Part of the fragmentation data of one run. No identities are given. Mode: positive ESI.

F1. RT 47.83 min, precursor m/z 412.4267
167.014 12, 240.981 7, 301.196 54, 326.870 8, 334.294 6, 352.369 16, 356.426 13, 359.442 7, 377.344 81, 395.377 100

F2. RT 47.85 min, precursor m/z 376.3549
151.148 19, 209.242 18, 215.235 12, 271.269 24, 294.323 12, 302.209 18, 316.203 25, 340.850 44, 358.383 100, 359.400 77

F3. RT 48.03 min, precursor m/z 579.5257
219.221 34, 237.223 82, 238.281 100, 239.292 29, 265.190 53, 266.303 74, 267.332 57, 504.607 30, 523.354 47, 561.631 85

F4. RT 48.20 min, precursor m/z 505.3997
273.100 5, 431.365 5, 447.331 11, 448.421 16, 449.373 46, 469.573 8, 487.461 100, 488.498 17, 489.347 7, 497.034 9

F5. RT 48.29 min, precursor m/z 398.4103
368.387 100, 380.392 62

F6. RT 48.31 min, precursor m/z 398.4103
155.096 6, 173.099 7, 190.182 6, 199.090 22, 280.251 7, 299.140 100, 327.163 13, 340.241 11, 371.202 9, 381.461 60

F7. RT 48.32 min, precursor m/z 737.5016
168.858 4, 184.073 100, 185.077 10, 311.045 4, 523.608 4, 579.116 4, 596.477 21, 615.418 4, 639.799 5, 655.662 4

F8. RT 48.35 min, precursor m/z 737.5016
184.099 21, 551.635 16, 552.616 100, 595.750 9, 596.575 69, 639.716 12, 679.698 7, 718.795 6, 719.696 8, 720.543 6

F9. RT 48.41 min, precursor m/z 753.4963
184.049 100, 599.712 21, 680.720 31, 693.836 28, 694.912 27, 695.779 24, 706.747 33, 734.929 21, 735.793 58, 744.939 19

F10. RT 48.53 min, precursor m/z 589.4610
251.313 19, 265.197 12, 327.342 14, 339.370 19, 397.336 7, 530.330 11, 531.467 100, 553.719 7, 571.501 60, 572.371 14

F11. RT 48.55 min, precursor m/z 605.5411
247.253 16, 248.193 20, 265.305 88, 266.265 100, 267.259 35, 322.361 19, 323.342 11, 530.622 12, 531.680 22, 587.797 21

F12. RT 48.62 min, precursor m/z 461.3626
85.029 37, 99.037 40, 113.036 10, 141.057 74, 148.929 10, 155.065 68, 289.112 100, 303.097 85, 307.175 40, 321.199 31

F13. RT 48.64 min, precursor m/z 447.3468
83.076 1, 85.090 20, 99.052 16, 141.075 68, 148.969 15, 167.003 2, 289.107 100, 307.205 32, 429.457 1

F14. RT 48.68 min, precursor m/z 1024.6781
264.260 6, 502.796 3, 520.602 47, 538.587 8, 682.729 13, 700.651 5, 844.782 23, 862.680 11, 1006.757 100, 1007.548 2

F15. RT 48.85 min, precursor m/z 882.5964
262.014 13, 287.037 13, 577.663 100, 659.672 10, 731.701 9, 776.724 10, 819.841 10, 824.492 15, 846.791 9, 864.910 14

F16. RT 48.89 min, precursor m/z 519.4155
190.073 10, 262.286 12, 357.368 8, 445.345 7, 459.419 15, 461.566 17, 463.388 12, 487.472 12, 501.477 100, 502.357 10

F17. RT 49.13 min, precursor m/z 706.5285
124.999 2, 184.073 100, 185.077 25, 186.078 11

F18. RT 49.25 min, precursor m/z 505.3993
332.942 5, 445.509 8, 447.486 18, 451.660 5, 469.940 14, 477.724 5, 486.656 6, 487.584 100, 488.659 36, 497.060 21

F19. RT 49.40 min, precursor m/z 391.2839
71.005 11, 113.034 24, 148.954 100, 166.925 23, 259.956 1, 261.045 13, 279.120 79

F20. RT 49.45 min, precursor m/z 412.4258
301.209 24, 328.366 3, 338.386 8, 349.380 3, 352.360 7, 376.369 3, 377.409 7, 384.465 5, 394.438 100, 395.467 19

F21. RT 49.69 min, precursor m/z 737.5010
184.073 21, 185.077 4, 299.143 8, 327.174 12, 345.185 6, 473.173 3, 552.506 4, 605.373 5, 639.440 100, 661.440 4

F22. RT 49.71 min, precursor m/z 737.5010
184.052 4, 453.334 1, 481.388 2, 551.767 5, 552.574 32, 639.545 100, 677.687 2, 678.720 5, 679.576 18, 718.817 2

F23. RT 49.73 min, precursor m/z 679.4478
184.074 17, 493.250 6, 494.254 15, 496.269 9, 549.313 19, 550.317 81, 552.332 8, 605.375 11, 606.379 100, 662.442 41

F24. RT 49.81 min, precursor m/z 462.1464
137.132 5, 147.065 5, 149.045 23, 150.044 7, 224.063 4, 341.018 30, 342.018 91, 359.029 30, 360.029 100, 430.091 31

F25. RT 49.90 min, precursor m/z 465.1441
149.045 27, 150.044 9, 151.041 11, 342.019 25, 343.015 47, 344.015 99, 360.030 22, 361.027 51, 362.027 100, 432.087 41

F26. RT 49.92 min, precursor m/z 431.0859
341.121 29, 342.118 54, 343.095 100, 343.927 2, 345.085 1, 359.085 8, 360.097 14, 361.084 32

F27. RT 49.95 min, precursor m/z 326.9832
310.962 1, 326.985 100

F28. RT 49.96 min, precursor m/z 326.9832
157.089 5, 175.130 6, 231.228 5, 251.094 100, 251.761 7, 282.789 12, 284.357 7, 299.180 5, 308.186 13, 309.300 29

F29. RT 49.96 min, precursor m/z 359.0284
112.016 38, 130.078 37, 152.958 36, 205.054 34, 239.072 38, 243.240 35, 317.863 36, 326.975 42, 341.001 100

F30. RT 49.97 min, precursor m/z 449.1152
149.045 34, 151.042 33, 227.039 9, 328.979 10, 343.015 35, 344.015 26, 345.013 88, 361.026 41, 362.027 30, 363.024 100

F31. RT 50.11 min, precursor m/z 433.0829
149.045 81, 150.044 24, 151.042 72, 328.981 22, 343.016 56, 344.016 63, 345.014 92, 361.026 63, 362.027 55, 363.024 100

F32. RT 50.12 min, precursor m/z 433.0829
275.170 15, 289.120 17, 342.069 14, 343.049 56, 344.021 65, 345.034 100, 361.015 17, 362.048 15, 363.017 34, 415.421 17

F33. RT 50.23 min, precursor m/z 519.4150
149.044 9, 175.141 6, 459.502 15, 461.460 28, 473.487 9, 475.551 11, 484.558 6, 500.468 6, 501.525 100, 502.615 17

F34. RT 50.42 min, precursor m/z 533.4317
281.267 5, 393.399 4, 399.296 5, 423.472 5, 457.467 9, 475.356 15, 477.683 5, 497.546 10, 515.562 100, 524.802 20

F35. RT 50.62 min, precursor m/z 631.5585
163.062 26, 267.290 23, 271.153 19, 272.216 18, 289.218 35, 290.220 33, 345.303 80, 346.267 100, 347.294 26, 556.556 24

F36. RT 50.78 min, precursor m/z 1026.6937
522.618 23, 540.680 100, 541.450 5, 685.072 3, 702.690 22, 863.919 6, 864.855 22, 925.803 3, 982.809 3, 1008.891 5

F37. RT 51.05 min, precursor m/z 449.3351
85.031 23, 141.125 64, 142.121 46, 289.200 28, 290.183 77, 291.197 100, 308.322 19, 309.291 35, 431.508 94, 433.165 28

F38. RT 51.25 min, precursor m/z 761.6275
183.969 100, 184.988 23, 576.517 13, 620.610 7, 637.443 3, 702.677 3, 703.696 7, 718.611 11, 743.898 8, 744.597 3

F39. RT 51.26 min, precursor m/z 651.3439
165.123 1, 195.170 1, 207.145 1, 277.244 13, 295.272 97, 322.020 51, 595.502 1, 631.849 3, 633.005 6, 634.289 100

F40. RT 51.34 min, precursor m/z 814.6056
184.026 5, 627.642 7, 628.678 13, 629.665 100, 673.653 9, 716.750 1, 755.705 3, 756.681 26, 795.714 1, 796.764 2

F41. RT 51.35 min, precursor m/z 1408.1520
685.721 3, 686.736 3, 703.719 88, 704.683 100, 705.664 21, 717.680 3, 718.719 4, 886.751 50, 887.747 75, 888.727 17

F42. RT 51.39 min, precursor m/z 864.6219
184.051 6, 282.952 3, 339.379 3, 651.748 9, 679.659 100, 779.723 3, 805.708 10, 806.785 50, 846.818 12, 847.826 5

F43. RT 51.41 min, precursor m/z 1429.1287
542.621 22, 543.603 7, 666.637 35, 667.623 14, 717.693 2, 718.790 1, 725.690 100, 726.661 40, 908.724 1

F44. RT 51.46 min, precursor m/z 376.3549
109.035 23, 123.011 22, 179.114 19, 184.182 33, 249.150 26, 257.135 57, 293.155 36, 316.388 23, 358.369 100, 359.414 60

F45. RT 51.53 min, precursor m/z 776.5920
183.979 6, 577.632 2, 591.574 100, 592.365 1, 593.513 2, 635.571 24, 717.550 7, 718.596 17, 758.512 3

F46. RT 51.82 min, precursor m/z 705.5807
184.039 100, 185.013 27, 186.040 8, 686.684 7, 687.716 11

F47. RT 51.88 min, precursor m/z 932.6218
286.963 100, 487.436 13, 649.552 10, 650.355 14, 655.735 12, 747.894 9, 872.665 20, 873.793 9, 914.202 17, 914.944 14

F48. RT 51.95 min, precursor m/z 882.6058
184.008 100, 552.388 23, 570.418 18, 609.613 17, 795.621 27, 807.584 26, 822.754 40, 824.448 59, 864.687 36, 865.846 17

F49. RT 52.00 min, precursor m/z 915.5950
297.285 1, 341.394 5, 371.415 12, 469.448 29, 631.770 2, 655.706 100, 656.669 1, 784.811 2, 857.835 1, 897.767 4

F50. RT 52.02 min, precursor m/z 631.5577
265.330 4, 271.278 4, 293.326 7, 341.334 52, 342.322 100, 343.324 47, 347.415 4, 557.619 4, 613.647 11, 614.591 4

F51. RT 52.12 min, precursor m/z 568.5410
428.265 8, 492.579 23, 505.499 7, 510.660 100, 512.436 18, 523.480 15, 533.581 7, 549.539 11, 550.614 43, 551.606 48

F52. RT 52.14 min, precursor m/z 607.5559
247.199 21, 265.226 100, 266.281 98, 267.250 58, 268.223 29, 269.287 20, 532.687 23, 533.694 18, 551.277 18, 589.612 17

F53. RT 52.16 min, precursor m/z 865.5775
184.002 17, 490.421 11, 542.574 20, 598.425 15, 606.649 11, 681.731 100, 704.667 11, 806.607 17, 807.813 12, 808.823 52

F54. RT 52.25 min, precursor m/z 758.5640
183.950 100, 184.947 26, 185.993 8, 520.642 3, 538.607 2, 573.626 1, 604.636 2, 682.686 23, 699.575 2, 700.572 13

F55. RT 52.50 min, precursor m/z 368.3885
106.089 30, 131.971 36, 220.278 39, 277.234 22, 292.248 49, 307.344 56, 308.297 34, 312.322 65, 340.353 23, 351.389 100

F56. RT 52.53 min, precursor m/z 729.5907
184.003 100, 524.568 1, 545.599 3, 546.535 10, 588.635 4, 669.610 9, 670.533 73, 711.683 11

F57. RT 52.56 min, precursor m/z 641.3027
137.126 1, 151.125 1, 167.164 1, 267.245 92, 340.019 36, 621.894 3, 622.647 3, 623.611 18, 624.364 100

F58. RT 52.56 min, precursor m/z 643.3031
249.292 6, 267.230 44, 268.227 19, 269.218 15, 340.043 13, 341.268 25, 342.129 23, 359.433 23, 624.413 6, 626.160 100

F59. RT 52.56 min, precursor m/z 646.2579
91.053 4, 93.070 7, 95.085 12, 107.085 6, 109.100 11, 136.121 5, 149.132 4, 283.230 4, 537.271 4, 646.258 100

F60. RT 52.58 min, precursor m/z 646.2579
287.248 42, 342.731 66, 361.445 30, 364.362 45, 571.771 45, 586.729 35, 627.886 45, 628.726 100, 629.615 50, 637.206 25

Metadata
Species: Homo sapiens
Acquired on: LTQ Orbitrap Velos
Method: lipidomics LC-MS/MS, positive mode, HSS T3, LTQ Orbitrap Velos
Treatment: icMERS-CoV infection
Material: primary lung fibroblasts
Time: 36 h
Data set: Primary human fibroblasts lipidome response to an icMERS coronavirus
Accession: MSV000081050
